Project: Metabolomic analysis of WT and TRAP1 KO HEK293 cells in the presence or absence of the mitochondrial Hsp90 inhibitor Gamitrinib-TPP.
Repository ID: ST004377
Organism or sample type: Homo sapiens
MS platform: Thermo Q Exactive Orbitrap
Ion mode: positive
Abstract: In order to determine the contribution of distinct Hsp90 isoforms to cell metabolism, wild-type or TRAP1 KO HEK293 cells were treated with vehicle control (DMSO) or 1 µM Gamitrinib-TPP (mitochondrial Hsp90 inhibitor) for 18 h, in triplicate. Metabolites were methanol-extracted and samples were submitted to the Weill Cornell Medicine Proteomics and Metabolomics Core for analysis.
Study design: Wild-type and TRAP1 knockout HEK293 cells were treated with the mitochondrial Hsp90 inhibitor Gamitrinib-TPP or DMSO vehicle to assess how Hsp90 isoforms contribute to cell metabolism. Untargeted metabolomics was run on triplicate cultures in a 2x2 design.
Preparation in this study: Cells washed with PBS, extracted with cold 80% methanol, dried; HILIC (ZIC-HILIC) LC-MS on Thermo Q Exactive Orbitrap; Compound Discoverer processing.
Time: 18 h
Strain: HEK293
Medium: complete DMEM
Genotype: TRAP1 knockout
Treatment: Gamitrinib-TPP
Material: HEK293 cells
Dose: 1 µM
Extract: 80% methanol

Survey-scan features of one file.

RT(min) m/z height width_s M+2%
11.20 136.089 2.0e4 26 -
11.20 473.119 1.9e4 10 -
11.20 84.056 1.8e4 18 -
11.20 183.975 1.6e4 8 -
11.22 294.061 1.7e5 13 -
11.22 88.039 1.2e5 16 -
11.22 277.038 1.2e5 10 -
11.22 238.045 9.1e4 11 -
11.22 207.972 9.0e4 14 -
11.22 331.964 6.0e4 11 -
11.22 184.027 5.0e4 11 -
11.22 138.066 4.1e4 27 -
11.22 140.002 3.7e4 37 -
11.22 316.043 3.7e4 10 -
11.22 381.079 2.8e4 14 -
11.22 261.121 2.4e4 16 -
11.22 223.946 2.0e4 9 -
11.22 164.143 1.7e4 21 -
11.22 118.050 1.7e4 6 -
11.24 365.105 2.4e5 20 -
11.24 282.056 1.3e5 9 -
11.24 131.118 7.5e4 38 -
11.24 139.027 6.4e4 19 -
11.24 393.298 5.2e4 21 -
11.24 147.072 4.9e4 9 -
11.24 280.139 4.4e4 16 -
11.24 332.038 4.1e4 9 -
11.24 220.067 3.5e4 10 -
11.24 710.095 3.3e4 9 -
11.24 241.029 2.8e4 9 -
11.24 274.274 2.5e4 20 -
11.24 130.123 2.4e4 30 -
11.24 186.185 2.3e4 20 -
11.24 298.030 2.1e4 6 -
11.24 267.024 1.9e4 10 -
11.24 360.138 1.8e4 10 -
11.24 258.170 1.8e4 9 -
11.24 409.080 1.7e4 5 -
11.26 276.048 2.3e5 11 -
11.26 214.059 1.4e5 11 -
